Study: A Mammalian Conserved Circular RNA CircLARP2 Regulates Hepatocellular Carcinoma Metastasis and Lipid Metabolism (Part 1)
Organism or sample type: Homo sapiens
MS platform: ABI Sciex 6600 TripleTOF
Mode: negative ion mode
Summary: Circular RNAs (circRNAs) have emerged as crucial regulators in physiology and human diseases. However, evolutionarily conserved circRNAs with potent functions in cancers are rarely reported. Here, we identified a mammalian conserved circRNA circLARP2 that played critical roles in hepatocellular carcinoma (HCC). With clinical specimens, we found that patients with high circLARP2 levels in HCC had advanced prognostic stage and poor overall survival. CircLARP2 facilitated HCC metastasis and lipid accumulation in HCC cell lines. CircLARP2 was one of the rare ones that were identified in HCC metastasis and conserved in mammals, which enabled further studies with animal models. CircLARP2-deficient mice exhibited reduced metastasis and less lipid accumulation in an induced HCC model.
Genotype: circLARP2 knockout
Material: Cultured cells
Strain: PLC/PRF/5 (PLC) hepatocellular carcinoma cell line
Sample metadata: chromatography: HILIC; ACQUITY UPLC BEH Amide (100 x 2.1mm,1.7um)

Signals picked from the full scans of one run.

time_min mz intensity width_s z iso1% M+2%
3.99 233.059 1.8e3 6 - - -
3.99 540.956 1.4e3 4 - - -
3.99 240.950 1.2e3 8 - - -
3.99 132.010 1.1e3 11 - - -
4.00 412.962 4.9e3 6 1 15 22
4.00 338.926 2.3e3 16 - - -
4.00 623.326 2.3e3 5 - - -
4.00 171.026 2.2e3 5 - - -
4.00 358.907 2.2e3 7 - - -
4.00 608.919 1.9e3 5 1 18 38
4.00 456.891 1.5e3 6 - - -
4.01 619.289 6.3e3 3 1 34 -
4.01 151.060 5.2e3 6 - - -
4.01 348.048 2.5e3 6 - - -
4.01 286.976 1.6e3 9 - - -
4.01 512.938 1.0e3 8 - - -
4.02 220.065 6.3e3 4 - - -
4.02 141.017 4.9e3 26 - - -
4.02 348.053 2.5e3 5 - - -
4.02 706.893 1.5e3 5 - - -
4.02 360.908 1.1e3 9 - - -
4.04 103.040 1.8e3 8 - - -
4.04 366.979 1.6e3 4 - - -
4.05 284.979 8.9e3 9 1 8 -
4.05 231.045 7.7e3 5 - - -
4.05 676.890 6.9e3 5 1 18 -
4.05 578.905 6.3e3 9 1 19 39
4.05 185.056 4.1e3 5 - - -
4.05 329.020 3.6e3 5 - - -
4.05 236.079 2.9e3 6 - - -
4.05 223.012 2.4e3 5 - - -
4.05 192.053 1.1e3 10 - - -
4.06 578.911 6.4e3 9 1 19 38
4.06 320.988 1.8e3 3 - - -
4.06 562.929 1.5e3 5 - - -
4.06 874.839 1.5e3 8 - - -
4.06 970.820 1.2e3 13 - - -
4.06 652.841 1.2e3 8 - - -
4.06 456.885 1.1e3 6 - - -
4.07 624.830 4.2e3 9 - - -
4.07 845.842 2.4e3 3 - - -
4.07 872.841 2.1e3 11 - - -
4.07 1138.762 1.9e3 3 - - -
4.07 464.959 1.2e3 6 - - -
4.07 458.881 1.1e3 4 - - -
4.08 722.807 4.3e3 13 1 18 38
4.08 774.865 3.3e3 10 1 34 76
4.08 626.820 1.7e3 6 - - -
4.08 1068.797 1.4e3 9 - - -
4.08 304.855 1.3e3 9 - - -
4.08 760.742 1.2e3 3 - - -
4.08 730.843 1.2e3 7 - - -
4.08 436.907 1.2e3 16 1 26 -
4.08 1140.765 1.0e3 3 - - -
4.09 132.945 9.2e3 7 - - -
4.09 426.878 8.6e3 8 - - -
4.09 330.896 7.9e3 13 - - -
4.09 428.872 6.3e3 8 1 9 25
4.09 622.831 5.9e3 13 - - -
4.09 134.943 5.3e3 11 - - -
4.09 230.924 3.8e3 15 - - -
4.09 526.852 3.4e3 13 - - -
4.09 678.885 3.1e3 10 1 22 -
4.09 916.761 3.1e3 12 1 23 87
4.09 434.947 2.5e3 17 - - -
4.09 604.865 2.1e3 13 - - -
4.09 920.760 1.6e3 4 1 23 -
4.09 848.799 1.3e3 5 - - -
4.09 796.745 1.3e3 7 - - -
4.09 402.831 1.1e3 9 - - -
4.10 356.942 6.9e3 4 - - -
4.10 571.290 4.3e3 3 - - -
4.10 552.891 3.9e3 5 - - -
4.10 818.784 3.9e3 11 - - -
4.10 310.932 3.3e3 12 - - -
4.10 943.815 1.6e3 5 - - -
4.10 351.839 1.5e3 7 - - -
4.10 526.164 1.3e3 4 - - -
4.10 1178.702 1.2e3 13 1 46 -
4.10 306.852 1.1e3 5 - - -
4.10 885.759 1.0e3 3 - - -
4.11 426.873 7.5e3 11 - - -
4.11 524.851 4.8e3 13 - - -
4.11 820.785 3.8e3 12 - - -
4.11 506.886 2.9e3 12 - - -
4.11 238.991 2.6e3 4 - - -
4.11 1014.744 2.0e3 9 - - -
4.11 1041.786 1.6e3 5 - - -
4.11 410.909 1.6e3 12 - - -
4.11 1114.695 1.5e3 5 1 42 -
4.11 749.867 1.4e3 4 - - -
4.11 1176.697 1.4e3 10 - - -
4.11 312.931 1.1e3 6 - - -
4.11 630.897 1.1e3 9 - - -
4.12 588.832 6.8e3 11 - - -
4.12 686.814 6.6e3 12 1 25 -
4.12 292.059 6.3e3 6 - - -
4.12 784.791 4.7e3 14 - - -
4.12 408.910 4.2e3 9 - - -
4.12 392.877 1.9e3 4 - - -
4.12 265.053 1.6e3 6 - - -
4.12 531.931 1.4e3 6 - - -
4.12 492.850 1.4e3 7 - - -
4.12 989.824 1.3e3 4 1 92 -
4.12 760.752 1.2e3 9 - - -
4.12 72.010 1.2e3 4 - - -
4.12 690.812 1.0e3 12 - - -
4.13 882.772 5.1e3 12 - - -
4.13 148.050 4.5e3 6 - - -
4.13 336.969 3.2e3 14 - - -
4.13 563.056 3.0e3 4 - - -
4.13 490.857 3.0e3 7 - - -
4.13 238.006 2.4e3 5 - - -
4.13 791.868 2.3e3 7 - - -
4.13 1016.733 1.9e3 10 - - -
4.13 662.770 1.3e3 7 - - -
4.13 788.789 1.3e3 12 - - -
4.13 987.809 1.1e3 5 - - -
4.15 428.876 6.3e3 5 1 9 -
4.15 753.934 6.1e3 8 1 34 30
4.15 752.927 3.9e3 3 - - -
4.15 884.767 3.5e3 11 - - -
4.15 444.073 3.1e3 5 - - -
4.15 148.046 2.7e3 7 - - -
4.15 116.051 2.3e3 6 - - -
4.15 661.044 2.0e3 4 - - -
4.15 1045.867 1.9e3 7 1 48 100
4.15 1080.718 1.9e3 11 1 46 45
4.15 822.782 1.8e3 11 - - -
4.15 1143.841 1.5e3 5 - - -
4.15 657.950 1.5e3 5 - - -
4.15 103.055 1.4e3 5 - - -
4.15 749.842 1.4e3 5 - - -
4.15 1114.737 1.4e3 7 - - -
4.15 858.720 1.4e3 7 - - -
4.15 984.738 1.3e3 11 - - -
4.15 585.994 1.1e3 4 - - -
4.15 727.892 1.1e3 5 - - -
4.15 510.923 1.1e3 5 - - -
4.16 655.954 6.0e3 7 - - -
4.16 790.943 4.2e3 3 - - -
4.16 692.963 3.9e3 6 - - -
4.16 302.065 3.7e3 7 - - -
4.16 850.904 2.7e3 4 - - -
4.16 236.079 2.7e3 3 - - -
4.16 385.161 2.6e3 4 - - -
4.16 730.923 2.2e3 5 - - -
4.16 1078.722 2.0e3 12 - - -
4.16 749.850 1.9e3 6 - - -
4.16 694.967 1.7e3 5 - - -
4.16 1112.709 1.6e3 7 - - -
4.16 886.766 1.6e3 7 - - -
4.16 455.926 1.5e3 6 - - -
4.16 986.901 1.4e3 6 - - -
4.16 407.117 1.4e3 4 - - -
4.16 629.920 1.3e3 4 - - -
4.16 314.978 1.3e3 10 - - -
4.16 919.771 1.2e3 9 - - -
4.16 635.946 1.2e3 4 - - -
4.16 504.090 1.1e3 3 - - -
4.17 650.873 9.2e3 11 - - -
4.17 557.983 8.9e3 5 1 22 -
4.17 849.912 7.6e3 7 - - -
4.17 534.970 7.3e3 7 - - -
4.17 686.805 5.5e3 6 - - -
4.17 941.807 4.7e3 10 - - -
4.17 947.894 4.3e3 7 1 39 90
4.17 497.013 4.2e3 7 1 19 37
4.17 632.939 3.9e3 5 - - -
4.17 594.997 3.9e3 6 - - -
4.17 851.915 3.8e3 8 1 39 27
4.17 590.830 3.6e3 10 - - -
4.17 980.741 3.6e3 10 1 21 -
4.17 888.922 3.1e3 5 - - -
4.17 535.967 3.1e3 2 - - -
4.17 303.055 2.3e3 5 - - -
4.17 258.963 2.1e3 8 - - -
4.17 1187.762 2.1e3 3 - - -
4.17 142.064 1.9e3 3 - - -
4.17 596.998 1.8e3 3 - - -
4.17 890.917 1.5e3 3 - - -
4.17 652.876 1.5e3 7 - - -
4.17 633.955 1.3e3 5 - - -
4.17 1044.782 1.2e3 5 - - -
4.17 821.788 1.2e3 5 - - -
4.17 721.814 1.1e3 13 - - -
4.17 732.909 1.1e3 5 - - -
4.17 1185.777 1.1e3 7 - - -
4.17 589.838 1.1e3 10 - - -
4.17 1044.761 1.0e3 9 - - -
4.18 1138.758 6.2e3 6 - - -
4.18 846.833 5.4e3 6 1 26 28
4.18 851.893 5.3e3 5 - - -
4.18 140.036 3.6e3 5 - - -
4.18 399.034 3.4e3 7 - - -
4.18 786.791 3.3e3 10 1 21 -
4.18 280.101 2.3e3 6 - - -
4.18 656.949 1.9e3 6 - - -
4.18 847.821 1.8e3 5 1 86 -
4.18 392.881 1.5e3 7 - - -
4.18 433.957 1.5e3 6 - - -
4.18 1084.870 1.2e3 6 - - -
4.18 785.790 1.1e3 5 - - -
4.18 828.876 1.1e3 5 - - -
4.18 1141.775 1.0e3 5 - - -
4.18 885.767 1.0e3 3 - - -
4.19 1038.779 8.4e3 9 1 41 104
4.19 649.874 7.7e3 12 - - -
4.19 748.849 7.6e3 7 - - -
4.19 156.505 6.8e3 11 - - -
4.19 1136.763 5.4e3 7 1 47 -
4.19 1042.790 3.0e3 6 - - -
4.19 1140.748 2.5e3 6 - - -
4.19 449.504 2.0e3 7 - - -
4.19 1145.845 1.6e3 7 - - -
4.19 232.924 1.5e3 13 - - -
4.19 159.092 1.3e3 5 - - -
4.19 724.798 1.3e3 5 - - -
4.19 332.901 1.2e3 3 - - -
4.19 723.804 1.2e3 5 - - -
4.20 650.880 9.4e3 5 - - -
4.20 454.919 9.3e3 11 - - -
4.20 552.898 7.2e3 9 - - -
4.20 720.802 4.3e3 9 - - -
4.20 944.807 3.6e3 9 1 28 30
4.20 874.846 1.9e3 3 - - -
4.20 750.849 1.4e3 9 - - -
4.20 553.893 1.1e3 9 - - -
4.20 160.994 1.0e3 5 - - -
4.21 1011.883 5.0e3 5 - - -
4.21 819.925 3.7e3 4 1 20 -
4.21 1013.887 3.6e3 3 - - -
4.21 1109.848 3.3e3 5 1 50 -
4.21 431.095 2.7e3 4 - - -
4.21 823.004 2.3e3 5 1 56 -
4.22 627.056 3.4e3 5 - - -
4.22 508.065 2.8e3 7 - - -
4.22 725.027 2.5e3 5 1 42 62
4.22 757.892 2.3e3 6 - - -
4.22 953.834 2.0e3 3 - - -
4.22 1113.851 1.6e3 3 - - -
4.22 1112.860 1.4e3 3 - - -
4.22 793.880 1.1e3 5 - - -
4.22 530.068 1.0e3 6 - - -
4.23 620.981 6.7e3 5 - - -
4.23 915.907 6.6e3 5 - - -
4.23 721.948 4.3e3 5 - - -
4.23 984.979 4.0e3 4 1 36 -
4.23 525.992 2.9e3 4 - - -
4.23 917.899 2.2e3 5 - - -
4.23 695.905 1.8e3 5 - - -
4.23 595.915 1.5e3 4 - - -
4.23 955.842 1.5e3 5 - - -
4.23 889.853 1.5e3 5 - - -
4.23 568.090 1.4e3 5 - - -
4.24 887.001 6.7e3 4 1 32 76
4.24 529.074 4.4e3 6 1 29 -
4.24 427.014 3.7e3 5 - - -
4.24 227.353 2.4e3 4 - - -
4.24 659.909 2.3e3 5 - - -
4.24 497.950 2.2e3 3 - - -
4.24 1082.948 2.1e3 4 - - -
4.24 597.071 2.1e3 3 - - -
4.24 855.862 1.9e3 5 - - -
4.24 1180.929 1.8e3 3 - - -
4.24 595.928 1.6e3 6 - - -
4.24 649.982 1.6e3 4 - - -
4.24 747.957 1.4e3 5 - - -
4.24 759.888 1.4e3 5 - - -
4.24 597.926 1.3e3 3 - - -
4.25 789.017 9.3e3 7 1 32 72
4.25 372.131 7.2e3 8 - - -
4.25 410.088 5.2e3 7 - - -
4.25 399.973 4.9e3 6 - - -
4.25 310.931 2.3e3 4 - - -
4.25 793.013 2.1e3 5 - - -
4.25 698.116 1.4e3 6 - - -
4.25 861.107 1.3e3 4 - - -
4.25 629.043 1.3e3 5 - - -
4.25 666.069 1.2e3 5 - - -
4.25 695.048 1.2e3 3 - - -
4.27 762.121 5.7e3 4 1 31 -
4.27 860.090 3.9e3 5 - - -
4.27 231.067 3.0e3 6 - - -
4.27 862.082 1.9e3 4 - - -
4.27 499.940 1.4e3 4 - - -
4.27 828.968 1.3e3 5 - - -
4.27 506.023 1.1e3 6 - - -
4.28 359.120 6.4e3 6 1 26 -
4.28 132.094 4.7e3 6 - - -
4.28 282.083 3.3e3 9 - - -
4.28 569.021 3.0e3 3 - - -
4.28 600.149 2.9e3 6 1 33 -
4.28 88.040 2.6e3 6 - - -
4.28 373.139 2.4e3 6 - - -
4.28 835.189 2.4e3 3 - - -
4.28 186.053 2.1e3 5 - - -
4.28 236.077 1.5e3 5 - - -
4.28 623.087 1.5e3 5 - - -
4.28 411.097 1.4e3 3 - - -
4.28 356.055 1.3e3 4 - - -
4.29 334.123 8.0e3 6 - - -
4.29 204.020 7.8e3 6 - - -
4.29 468.188 7.4e3 4 1 26 -
4.29 735.215 7.2e3 4 1 29 -
4.29 639.244 3.6e3 3 - - -
4.29 525.104 3.1e3 5 - - -
4.29 904.269 2.7e3 2 - - -
4.29 694.150 1.8e3 3 - - -
4.29 502.183 1.3e3 5 - - -
4.29 453.082 1.1e3 3 - - -
4.30 806.285 4.5e3 3 - - -
4.30 596.186 3.5e3 4 - - -
4.30 206.017 3.3e3 6 - - -
4.30 502.168 1.6e3 5 - - -
4.30 597.175 1.1e3 3 - - -
4.31 165.075 6.5e3 9 - - -
4.31 335.119 4.3e3 3 1 30 -
4.31 317.147 3.8e3 8 - - -
4.31 598.174 1.4e3 3 - - -
4.31 318.059 1.4e3 5 - - -
4.32 186.056 2.0e3 7 - - -
4.33 292.057 7.6e3 5 - - -
4.33 242.100 6.2e3 7 - - -
4.33 204.083 3.0e3 5 - - -
4.33 331.069 1.9e3 5 - - -
4.33 171.136 1.6e3 8 - - -
4.33 294.061 1.5e3 5 - - -
4.33 101.024 1.2e3 13 - - -
4.33 233.155 1.0e3 5 - - -
4.34 143.106 1.2e3 14 - - -
4.35 276.080 5.5e3 8 - - -
4.35 238.004 1.2e3 10 - - -
4.35 138.018 1.2e3 11 - - -
4.37 143.035 3.9e3 8 - - -
4.37 113.024 2.6e3 11 - - -
4.38 383.065 3.6e3 5 1 24 -
4.38 199.072 3.1e3 5 - - -
4.38 85.030 2.0e3 5 - - -
4.38 424.128 1.8e3 3 - - -
4.38 461.078 1.4e3 5 1 38 -
4.40 344.134 8.4e3 9 1 34 -
4.40 201.088 5.7e3 5 - - -
4.40 423.119 4.4e3 4 - - -
4.40 202.073 2.7e3 13 - - -
4.40 87.009 2.2e3 8 - - -
4.40 149.046 2.1e3 5 - - -
4.40 468.188 1.8e3 4 - - -
4.40 278.086 1.5e3 5 - - -
4.40 218.033 1.5e3 5 - - -
4.40 219.175 1.1e3 8 - - -
4.41 161.046 8.7e3 11 - - -
4.41 71.014 3.7e3 8 - - -
4.41 233.065 3.4e3 2 - - -
4.41 154.061 2.3e3 8 - - -
4.41 205.050 1.3e3 6 - - -
4.41 637.240 1.3e3 4 - - -
4.42 129.686 5.4e3 8 1 17 -
4.42 132.014 1.9e3 7 - - -
4.42 353.099 1.7e3 7 - - -
4.43 216.034 4.1e3 6 - - -
4.43 359.150 2.7e3 6 1 18 -
4.43 206.015 2.1e3 7 - - -
4.43 414.244 2.0e3 7 - - -
4.43 343.171 1.1e3 10 - - -
4.43 583.295 1.1e3 4 - - -
4.44 188.045 3.1e3 8 - - -
4.44 284.168 2.9e3 7 - - -
4.44 288.073 2.7e3 8 - - -
4.44 171.140 1.6e3 14 - - -
4.44 328.151 1.4e3 5 - - -
4.44 144.029 1.3e3 7 - - -
4.44 446.197 1.1e3 5 - - -
4.45 191.047 1.6e3 3 - - -
4.45 238.090 1.2e3 3 - - -
4.45 272.099 1.2e3 10 - - -
4.45 431.222 1.2e3 4 - - -
4.46 212.089 6.3e3 14 - - -
4.46 398.165 2.7e3 6 - - -
4.46 194.069 1.8e3 8 - - -
4.46 90.030 1.5e3 6 - - -
4.46 397.111 1.2e3 8 - - -
4.47 201.123 4.2e3 6 - - -
4.47 359.146 2.5e3 7 1 19 -
4.47 192.051 2.3e3 4 - - -
4.47 138.021 1.3e3 18 - - -
4.47 472.279 1.2e3 5 - - -
4.48 190.037 2.3e3 9 - - -
4.48 248.973 1.4e3 5 - - -
4.48 183.139 1.2e3 8 - - -
4.48 255.267 1.1e3 9 - - -
4.49 117.018 1.2e3 13 - - -
4.49 216.087 1.1e3 6 - - -
4.50 433.159 1.2e3 4 - - -
4.50 347.109 1.1e3 5 - - -
4.51 365.159 3.2e3 5 1 39 -
4.51 219.977 1.2e3 5 - - -
4.51 359.154 1.1e3 2 - - -
4.52 407.133 8.6e3 9 - - -
4.52 357.109 7.0e3 7 1 28 -
